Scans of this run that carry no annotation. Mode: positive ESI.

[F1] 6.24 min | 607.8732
89.0580,0.53
133.0831,1.00
144.0740,0.33
166.0861,0.20
177.1087,0.55
221.1349,0.17
437.2296,0.21
481.2531,0.24
525.2791,0.27
569.3060,0.33

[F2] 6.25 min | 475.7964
89.0577,0.74
133.0829,1.00
147.0771,0.67
177.1080,0.40
191.1025,0.28
305.1514,0.34
337.2687,0.36
393.2030,0.30
437.2285,0.66
451.2231,0.32

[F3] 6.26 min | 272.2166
71.0846,0.06
81.0686,0.08
85.0996,0.06
90.0533,1.00
95.0835,0.27
109.0985,0.11

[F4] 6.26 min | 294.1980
95.0834,0.04
112.0347,0.30
166.0495,0.03
226.2455,0.04
243.1591,0.05
266.1725,0.11
267.1774,0.04
284.1813,0.11
285.1864,0.08
294.1976,1.00

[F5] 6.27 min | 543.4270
90.0533,0.92
183.1704,0.14
272.2166,1.00
273.2199,0.18

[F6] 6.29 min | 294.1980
112.0347,0.25
241.1424,0.05
266.1753,0.04
267.1732,0.04
284.1839,0.10
285.1928,0.04
294.1979,1.00

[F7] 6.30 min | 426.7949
90.0534,0.55
241.1419,0.16
259.1534,0.20
266.1742,0.66
284.1839,1.00
285.1863,0.18
302.1949,0.88
310.1630,0.83
328.1729,0.98
346.1826,0.29

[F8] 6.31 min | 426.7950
90.0539,0.50
241.1440,0.16
259.1540,0.20
266.1750,0.50
284.1838,0.82
302.1949,0.75
310.1628,0.66
328.1734,1.00
329.1772,0.15
346.1825,0.20

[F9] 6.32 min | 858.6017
316.1802,1.00
317.1834,0.17
758.4613,0.06

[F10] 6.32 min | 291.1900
112.0348,0.20
127.9979,0.15
223.1314,0.29
235.0558,0.16
241.1448,0.29
243.1585,0.22
259.1530,0.32
266.1730,0.82
284.1855,1.00
285.1887,0.19

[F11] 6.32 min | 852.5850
310.1644,0.07
311.1209,0.15
316.1803,1.00
328.1740,0.14
581.3738,0.65
582.3779,0.24
752.5022,0.16
753.5039,0.08
757.4586,0.83
758.4618,0.36

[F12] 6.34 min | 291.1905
127.9981,0.14
223.1337,0.17
241.1440,0.35
243.1547,0.11
259.1547,0.15
261.1698,0.10
266.1757,0.52
267.1794,0.18
284.1837,1.00
285.1882,0.15

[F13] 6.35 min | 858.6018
316.1806,1.00
317.1839,0.17
758.4634,0.07

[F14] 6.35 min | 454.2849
85.1007,0.05
121.0637,0.04
191.1003,0.11
257.2423,0.08
282.2735,0.11
313.2694,1.00
314.2729,0.31
315.2807,0.05
412.2324,0.08

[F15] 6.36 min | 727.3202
133.0833,0.02
277.2132,0.02
294.1974,0.02
313.2680,0.14
314.2708,0.03
454.2840,0.02
625.3851,0.02
626.3848,0.03
627.3909,0.04
727.3190,1.00

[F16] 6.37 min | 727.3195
133.0835,0.02
294.2011,0.01
313.2687,0.09
314.2719,0.02
316.1808,0.01
454.2856,0.01
625.3790,0.01
626.3820,0.02
627.3895,0.02
727.3206,1.00

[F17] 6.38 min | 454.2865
89.0569,0.07
121.0624,0.10
155.0049,0.05
165.0869,0.10
219.1693,0.13
263.1942,0.06
282.2740,0.09
313.2682,1.00
314.2716,0.20
316.1820,0.07

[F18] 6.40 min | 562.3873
89.0584,0.43
121.0624,0.27
133.0834,0.87
165.0878,0.39
177.1087,0.35
219.1707,0.94
263.1961,1.00
264.1984,0.18
294.1999,0.58
545.3597,0.21

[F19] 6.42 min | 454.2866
155.0078,0.04
282.2747,0.19
283.2781,0.05
313.2688,1.00
314.2724,0.24

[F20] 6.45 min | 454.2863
155.0078,0.05
282.2747,0.17
283.2760,0.05
313.2693,1.00
314.2723,0.22

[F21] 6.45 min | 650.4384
89.0583,0.28
121.0623,0.18
133.0838,0.89
147.0766,0.21
165.0876,0.23
177.1088,0.43
219.1719,0.79
263.1966,1.00
264.1974,0.21
633.4164,0.28

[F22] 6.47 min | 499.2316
184.0697,0.08
238.0985,0.13
320.1408,0.22
338.1502,0.54
339.1527,0.14
346.1187,0.06
380.1961,1.00
381.1992,0.29
406.1758,0.45
407.1794,0.16

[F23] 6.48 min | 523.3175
156.0730,0.01
184.0713,0.02
199.0907,0.02
339.2830,0.04
428.1533,0.02
478.2770,0.03
521.2118,0.28
523.3167,1.00

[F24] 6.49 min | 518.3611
89.0575,0.68
121.0616,0.67
133.0825,0.51
147.0790,0.53
177.1090,0.45
219.1702,0.88
263.1939,0.94
428.1536,0.43
497.3198,0.34
515.3253,1.00

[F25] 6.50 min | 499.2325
238.0989,0.15
306.1235,0.07
320.1394,0.21
338.1505,0.60
339.1537,0.14
346.1180,0.07
380.1968,1.00
381.1994,0.25
406.1758,0.49
407.1798,0.15

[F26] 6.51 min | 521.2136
89.0600,0.06
121.0625,0.04
133.0839,0.07
147.0766,0.04
165.0904,0.05
177.1090,0.05
219.1694,0.08
339.2856,0.09
428.1582,0.05
521.2139,1.00

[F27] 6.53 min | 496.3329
104.1051,0.21
184.0702,1.00
238.0989,0.11
320.1393,0.16
338.1504,0.41
339.1536,0.08
380.1967,0.58
381.1992,0.11
406.1772,0.30
496.3330,0.14

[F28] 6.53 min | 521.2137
89.0571,0.27
104.1044,0.30
121.0628,0.21
133.0849,0.26
146.9793,0.25
184.0704,0.19
313.2692,0.26
459.2429,0.76
460.2447,0.33
521.2141,1.00

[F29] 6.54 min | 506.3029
121.0621,0.11
133.0828,0.10
147.0785,0.09
165.0902,0.11
177.1091,0.09
233.1839,0.08
313.2680,0.14
503.3380,0.10
504.3246,0.09
506.3016,1.00

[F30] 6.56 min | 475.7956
89.0581,0.55
121.0625,1.00
133.0829,0.71
147.0775,0.28
165.0869,0.44
177.1079,0.32
233.1855,0.64
277.2108,0.34
407.1962,0.35
451.2219,0.36

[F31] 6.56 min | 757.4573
133.0828,0.01
177.1079,0.01
233.1851,0.01
277.2103,0.01
278.2154,0.01
754.5077,0.01
757.4575,1.00

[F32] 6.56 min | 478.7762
89.0580,0.40
121.0622,1.00
133.0830,0.56
147.0766,0.23
165.0872,0.30
177.1085,0.19
233.1853,0.41
475.7667,0.31
476.2674,0.16
478.7749,0.86

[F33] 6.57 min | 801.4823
89.0584,0.01
133.0830,0.01
177.1085,0.01
233.1850,0.01
277.2104,0.01
278.2143,0.01
798.5334,0.01
801.4827,1.00

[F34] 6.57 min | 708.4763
89.0582,0.40
121.0621,0.18
133.0830,0.92
165.0876,0.26
177.1084,0.46
233.1852,0.67
277.2107,1.00
278.2147,0.21
691.4496,0.37
708.4761,0.62

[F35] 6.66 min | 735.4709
89.0575,0.44
121.0613,0.22
133.0821,0.88
147.0763,0.20
165.0864,0.25
177.1073,0.37
233.1838,0.78
234.1871,0.14
277.2089,1.00
278.2125,0.21

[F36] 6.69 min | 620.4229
89.0578,0.41
121.0616,0.25
133.0825,0.81
165.0867,0.34
177.1077,0.38
233.1844,0.77
277.2096,1.00
278.2131,0.21
603.3970,0.32
620.4225,0.25

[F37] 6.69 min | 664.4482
89.0578,0.38
121.0618,0.21
133.0826,0.86
165.0868,0.30
177.1079,0.42
233.1845,0.69
277.2098,1.00
278.2137,0.21
647.4217,0.34
664.4486,0.40

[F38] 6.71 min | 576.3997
89.0580,0.39
121.0620,0.33
133.0828,0.79
147.0772,0.21
165.0873,0.43
177.1083,0.35
233.1851,0.81
277.2104,1.00
447.2497,0.23
559.3731,0.30

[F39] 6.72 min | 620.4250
89.0580,0.41
121.0619,0.25
133.0829,0.82
165.0873,0.36
177.1082,0.40
233.1850,0.75
277.2104,1.00
278.2135,0.22
603.3975,0.34
620.4244,0.25

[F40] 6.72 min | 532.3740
89.0580,0.43
121.0620,0.54
133.0827,0.80
147.0770,0.28
165.0873,0.61
177.1083,0.32
233.1850,0.98
277.2104,1.00
403.2242,0.41
515.3478,0.29

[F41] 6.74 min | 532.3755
89.0583,0.49
121.0624,0.60
133.0832,0.82
147.0776,0.29
165.0877,0.65
177.1089,0.34
233.1856,0.98
277.2113,1.00
403.2252,0.41
515.3487,0.27

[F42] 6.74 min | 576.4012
89.0582,0.44
121.0622,0.40
133.0833,0.85
147.0775,0.24
165.0878,0.49
177.1092,0.38
233.1858,0.79
277.2110,1.00
447.2510,0.25
559.3736,0.34

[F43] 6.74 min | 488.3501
89.0581,0.48
121.0624,1.00
133.0831,0.73
147.0773,0.33
165.0878,0.92
177.1089,0.27
209.1127,0.31
233.1854,0.98
277.2110,0.87
359.2002,0.64

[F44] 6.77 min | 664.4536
89.0584,0.44
121.0624,0.24
133.0835,0.90
165.0877,0.33
177.1090,0.45
233.1862,0.65
277.2115,1.00
278.2155,0.21
647.4260,0.32
664.4528,0.36

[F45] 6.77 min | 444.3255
89.0582,0.32
121.0624,1.00
133.0837,0.45
147.0776,0.23
165.0882,0.74
209.1134,0.21
233.1858,0.41
277.2119,0.29
315.1752,0.61
316.1778,0.12

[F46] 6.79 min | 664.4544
89.0582,0.46
121.0628,0.26
133.0833,1.00
147.0775,0.22
165.0878,0.28
177.1098,0.48
233.1863,0.54
277.2123,0.96
647.4282,0.34
664.4537,0.33

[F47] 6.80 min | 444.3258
89.0585,0.35
121.0627,1.00
133.0836,0.44
147.0773,0.22
165.0885,0.72
209.1132,0.23
233.1866,0.33
234.1891,0.15
277.2115,0.25
315.1755,0.58

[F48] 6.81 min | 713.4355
89.0592,0.01
133.0834,0.01
177.1079,0.01
278.2137,0.01
713.4352,1.00

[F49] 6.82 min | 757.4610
89.0607,0.01
133.0830,0.01
177.1069,0.01
278.2142,0.01
754.5088,0.01
755.4573,0.01
757.4600,1.00

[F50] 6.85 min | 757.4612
149.1297,0.09
163.1454,0.09
195.1359,0.06
323.2675,0.07
341.2782,0.10
342.2842,0.06
359.2892,0.52
360.2927,0.41
361.2958,0.07
757.4614,1.00

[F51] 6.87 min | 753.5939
149.1303,0.13
163.1454,0.10
195.1351,0.11
249.1808,0.09
263.1959,0.08
277.2127,0.08
323.2679,0.11
341.2785,0.16
359.2893,1.00
360.2937,0.28

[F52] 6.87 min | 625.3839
539.9991,0.11
622.0208,1.00
623.0238,0.24
625.3843,0.43

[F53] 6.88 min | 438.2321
140.0506,1.00
141.0529,0.14
171.0922,0.43
197.0718,0.81
198.0735,0.09
250.1550,0.10
268.1450,0.26
415.2451,0.16
433.2584,0.10
434.2599,0.07

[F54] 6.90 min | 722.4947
89.0584,0.43
133.0842,1.00
165.0881,0.25
177.1090,0.49
247.2012,0.68
248.2066,0.19
291.2281,0.81
292.2311,0.17
705.4730,0.25
722.4943,0.50

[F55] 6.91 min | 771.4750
89.0596,0.01
133.0835,0.02
399.2812,0.03
400.2841,0.01
768.4375,0.01
768.5361,0.01
769.4434,0.01
769.5263,0.01
771.4766,1.00

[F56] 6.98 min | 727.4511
89.0578,0.01
133.0826,0.01
727.4513,1.00

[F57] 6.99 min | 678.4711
89.0584,0.34
103.0372,0.26
133.0837,1.00
177.1091,0.40
247.2016,0.73
291.2272,0.93
292.2296,0.25
675.3620,0.49
676.3652,0.27
678.4692,0.33

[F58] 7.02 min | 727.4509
89.0587,0.01
133.0830,0.01
301.1122,0.01
727.4512,1.00

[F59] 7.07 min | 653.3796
89.0587,0.01
133.0843,0.02
291.2297,0.01
337.1827,0.01
355.1900,0.02
595.3744,0.03
596.3797,0.01
650.4395,0.01
651.3906,0.01
653.3795,1.00

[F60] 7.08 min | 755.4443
87.0426,0.01
133.0830,0.01
233.1857,0.01
277.2122,0.01
278.2165,0.01
752.4975,0.01
753.4962,0.01
755.4459,1.00

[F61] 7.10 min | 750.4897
87.0431,0.75
131.0674,0.11
133.0833,0.16
165.0890,0.18
219.1191,0.19
233.1860,0.44
277.2122,0.63
278.2132,0.14
321.2407,0.12
750.4880,1.00

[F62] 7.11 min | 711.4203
87.0429,0.01
133.0817,0.01
233.1856,0.01
277.2112,0.01
708.4694,0.01
711.4207,1.00

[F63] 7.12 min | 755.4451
87.0426,0.01
165.0887,0.01
233.1859,0.01
277.2106,0.01
278.2141,0.01
752.4995,0.01
753.5015,0.01
755.4453,1.00

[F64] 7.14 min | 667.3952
87.0435,0.01
133.0826,0.01
177.1087,0.01
233.1889,0.01
277.2097,0.01
664.4426,0.01
667.3945,1.00

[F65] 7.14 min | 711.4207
87.0424,0.01
89.0584,0.01
133.0844,0.01
233.1852,0.01
234.1909,0.01
277.2154,0.01
278.2116,0.01
708.4600,0.01
711.4198,1.00

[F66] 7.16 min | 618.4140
87.0430,1.00
165.0882,0.18
233.1862,0.43
277.2124,0.62
393.9663,0.17
475.9872,0.17
477.9831,0.27
540.0005,0.88
558.0096,0.24
618.4124,0.54

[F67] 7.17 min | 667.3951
87.0445,0.01
133.0841,0.01
177.1110,0.01
233.1873,0.01
664.4377,0.02
667.3953,1.00

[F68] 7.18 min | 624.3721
477.9843,0.04
540.0002,0.11
622.0213,1.00
624.3723,0.21

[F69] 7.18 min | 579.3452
277.2124,0.01
579.3439,1.00

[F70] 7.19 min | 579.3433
87.0437,0.01
169.0428,0.01
579.3438,1.00

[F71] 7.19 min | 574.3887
87.0433,1.00
121.0632,0.23
133.0844,0.10
147.0787,0.21
165.0884,0.25
219.1215,0.11
233.1871,0.46
277.2124,0.55
278.2158,0.14
574.3895,0.33

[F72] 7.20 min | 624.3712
477.9835,0.05
539.9999,0.11
622.0219,1.00
624.3727,0.10

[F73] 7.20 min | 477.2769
95.0856,0.04
139.0325,0.02
165.0885,0.42
166.0909,0.03
205.1193,0.04
343.2146,0.02
365.1478,0.03
474.3398,0.06
475.3027,0.03
477.2773,1.00

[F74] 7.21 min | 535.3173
169.0449,0.01
423.1988,0.01
535.3171,1.00

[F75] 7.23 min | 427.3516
165.0886,1.00
166.0924,0.15
205.1207,0.05

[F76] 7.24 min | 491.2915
111.0396,0.01
153.0500,0.01
169.0436,0.01
241.1030,0.01
379.1669,0.02
474.3006,0.01
491.2915,1.00

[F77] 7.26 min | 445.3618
165.0885,1.00
166.0918,0.12

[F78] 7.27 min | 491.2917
140.0432,0.01
169.0446,0.01
213.0676,0.01
230.0707,0.01
241.1055,0.01
379.1690,0.01
431.2743,0.01
474.2968,0.03
475.3081,0.01
491.2917,1.00

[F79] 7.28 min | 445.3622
165.0885,1.00
166.0918,0.12

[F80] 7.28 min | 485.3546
87.0437,0.26
88.0473,0.03
121.0624,0.03
165.0867,0.05
209.1138,0.04
233.1864,0.12
277.2149,0.08
321.2711,0.07
483.3641,0.03
485.3540,1.00

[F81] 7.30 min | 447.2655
165.0887,0.82
166.0917,0.10
447.2666,1.00

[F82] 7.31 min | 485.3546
87.0434,0.10
89.0581,0.05
121.0613,0.05
126.0848,0.05
128.9509,0.05
165.0885,0.11
233.1858,0.07
321.2743,0.07
485.3539,1.00

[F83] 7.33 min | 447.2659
137.0940,0.05
165.0884,0.87
166.0914,0.07
447.2660,1.00

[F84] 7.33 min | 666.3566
89.0590,0.02
133.0828,0.04
146.0947,0.01
177.1078,0.02
233.1876,0.01
277.2162,0.02
607.3671,0.02
608.3748,0.01
663.4107,0.02
666.3569,1.00

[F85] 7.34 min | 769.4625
89.0619,0.01
101.0596,0.02
133.0844,0.01
278.2154,0.01
392.1999,0.01
766.5116,0.01
769.4619,1.00

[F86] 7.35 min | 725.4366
87.0445,0.01
89.0587,0.01
101.0598,0.01
124.0782,0.01
133.0833,0.01
177.1104,0.01
233.1875,0.01
392.1935,0.01
722.4881,0.01
725.4362,1.00

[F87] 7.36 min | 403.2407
121.0592,0.03
129.0151,0.08
139.0007,0.03
293.1399,0.04
311.2872,0.03
403.2404,1.00

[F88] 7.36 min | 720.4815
101.0582,1.00
102.0634,0.15
133.0844,0.10
145.0838,0.07
165.0877,0.12
233.1350,0.16
233.1861,0.24
277.2126,0.32
278.2180,0.07
720.4823,0.61

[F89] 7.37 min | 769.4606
89.0609,0.01
101.0565,0.02
169.0754,0.01
175.1321,0.01
177.1102,0.01
241.0942,0.01
392.1988,0.01
766.5043,0.01
767.3403,0.01
769.4609,1.00

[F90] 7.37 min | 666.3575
89.0579,0.10
133.0831,0.10
165.0869,0.07
233.1859,0.07
277.2168,0.08
607.3715,0.05
663.4116,0.07
664.3391,0.04
664.4559,0.05
666.3567,1.00

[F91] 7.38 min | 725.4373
89.0569,0.01
101.0591,0.02
102.0646,0.01
124.0795,0.01
133.0838,0.02
177.1107,0.01
233.1853,0.01
392.1877,0.01
722.4834,0.01
725.4371,1.00

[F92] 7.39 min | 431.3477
151.0728,1.00
152.0758,0.11
191.1037,0.04
221.1172,0.06
231.1342,0.06
431.3437,0.05

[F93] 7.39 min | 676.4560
101.0581,1.00
133.0843,0.08
145.0841,0.08
147.0772,0.05
165.0885,0.08
233.1359,0.05
233.1866,0.20
277.2124,0.25
676.4542,0.38

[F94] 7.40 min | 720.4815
89.0576,0.10
101.0587,1.00
102.0653,0.07
133.0834,0.16
166.0879,0.08
177.1103,0.11
209.1119,0.08
233.1860,0.17
277.2123,0.28
720.4833,0.59

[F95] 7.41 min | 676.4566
101.0583,1.00
121.0631,0.09
133.0832,0.16
165.0894,0.11
233.1367,0.08
233.1848,0.21
234.1922,0.09
277.2131,0.41
278.2175,0.09
676.4554,0.50

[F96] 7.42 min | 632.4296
101.0581,1.00
121.0640,0.08
133.0841,0.06
145.0869,0.05
165.0895,0.10
233.1879,0.19
234.1902,0.05
277.2123,0.26
278.2168,0.06
632.4268,0.33

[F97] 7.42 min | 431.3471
135.0809,0.05
149.1310,0.04
151.0730,1.00
152.0766,0.15
165.0900,0.06
205.1174,0.05
217.1208,0.07
317.2000,0.08
431.3466,0.04

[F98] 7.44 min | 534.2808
89.0591,0.02
165.0884,0.02
209.1152,0.03
233.1805,0.02
277.2105,0.03
475.2935,0.05
476.3138,0.02
531.3843,0.13
532.3683,0.04
534.2796,1.00

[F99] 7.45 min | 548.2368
69.0337,0.60
128.9526,0.31
156.0088,1.00
157.0083,0.39
171.0598,0.65
241.0939,0.36
317.2032,0.51
392.1964,0.71

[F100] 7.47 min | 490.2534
233.1924,0.02
277.2129,0.03
317.2026,0.05
377.2654,0.03
378.1301,0.04
431.2737,0.07
432.2838,0.04
487.3586,0.12
488.3556,0.06
490.2543,1.00

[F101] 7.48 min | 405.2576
151.0734,0.57
152.0757,0.08
191.1043,0.04
403.2433,0.07
405.2575,1.00

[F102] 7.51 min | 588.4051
89.0588,0.08
101.0587,1.00
102.0616,0.12
165.0887,0.08
233.1831,0.15
277.2154,0.13
558.0149,0.12
585.3795,0.08
588.4074,0.16

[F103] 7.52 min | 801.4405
69.0327,0.08
113.0578,0.16
254.2081,1.00
255.2112,0.20
409.2085,0.07
494.2992,0.05
645.3965,0.74
646.4000,0.31
647.3998,0.10

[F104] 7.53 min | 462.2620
165.0879,0.40
166.0923,0.05
208.0401,0.41
209.0450,0.07
210.0322,0.05
417.2686,0.04
444.2529,0.74
445.2539,0.28
446.2519,0.08
462.2615,1.00

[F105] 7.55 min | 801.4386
69.0328,0.04
113.0581,0.19
254.2085,1.00
255.2113,0.20
392.1958,0.04
409.2122,0.07
494.3015,0.05
645.3969,0.66
646.4016,0.31
647.4000,0.10

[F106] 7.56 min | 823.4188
89.0579,0.01
115.0747,0.07
133.0830,0.01
177.1089,0.01
233.1880,0.02
277.2118,0.03
566.5460,0.02
667.3822,0.02
805.3902,0.01
823.4207,1.00

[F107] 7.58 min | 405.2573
403.2459,0.04
403.2702,0.05
405.2575,1.00

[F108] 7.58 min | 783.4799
102.0631,0.02
115.0733,0.03
133.0846,0.02
177.1069,0.02
783.4805,1.00

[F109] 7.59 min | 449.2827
165.0887,0.12
166.0913,0.07
446.2333,0.05
447.3020,0.19
449.2834,1.00

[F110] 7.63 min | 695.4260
87.0434,0.01
89.0595,0.02
115.0746,0.02
117.0905,0.01
133.0844,0.02
166.0871,0.01
177.1108,0.02
552.5322,0.01
553.5308,0.01
695.4255,1.00

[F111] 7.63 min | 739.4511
89.0590,0.03
115.0746,0.03
133.0838,0.04
144.0739,0.03
146.0958,0.02
165.0888,0.02
166.0855,0.02
459.5342,0.02
669.4071,0.02
739.4526,1.00

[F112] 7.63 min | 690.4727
89.0598,0.06
115.0738,1.00
116.0755,0.06
121.0622,0.08
133.0830,0.09
159.1026,0.08
233.1856,0.13
277.2168,0.17
278.2190,0.06
690.4710,0.40

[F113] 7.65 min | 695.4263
89.0586,0.03
115.0744,0.02
117.0912,0.01
124.0789,0.02
133.0842,0.03
144.0761,0.01
157.1163,0.01
552.5188,0.01
692.4659,0.02
695.4280,1.00

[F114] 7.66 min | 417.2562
155.0042,0.06
331.1824,0.13
361.2281,0.09
415.7448,0.06
417.2572,1.00

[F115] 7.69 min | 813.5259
89.0584,0.01
133.0856,0.01
552.5276,0.02
809.5553,0.01
810.5628,0.02
811.5645,0.01
813.5243,1.00

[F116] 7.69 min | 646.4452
89.0581,0.07
115.0733,1.00
116.0756,0.10
128.9521,0.09
133.0857,0.10
159.0988,0.09
177.1139,0.09
233.1880,0.21
277.2123,0.15
646.4446,0.29

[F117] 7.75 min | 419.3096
135.1119,0.04
137.0938,0.07
155.0059,0.05
165.0892,1.00
166.0932,0.11
166.1797,0.04
175.1113,0.04
361.2319,0.05
417.2607,0.05
417.2929,0.12

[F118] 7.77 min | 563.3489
115.0741,0.01
451.2246,0.02
560.3962,0.02
561.4052,0.04
563.3495,1.00

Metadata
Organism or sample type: Homo sapiens
Acquired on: maXis
Preparation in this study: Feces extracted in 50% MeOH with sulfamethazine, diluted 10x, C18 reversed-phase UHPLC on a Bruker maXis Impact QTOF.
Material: feces
Treatment: with buffer
Method: C18 RP-UHPLC, Bruker maXis Impact
Extract: 50% methanol
Clinical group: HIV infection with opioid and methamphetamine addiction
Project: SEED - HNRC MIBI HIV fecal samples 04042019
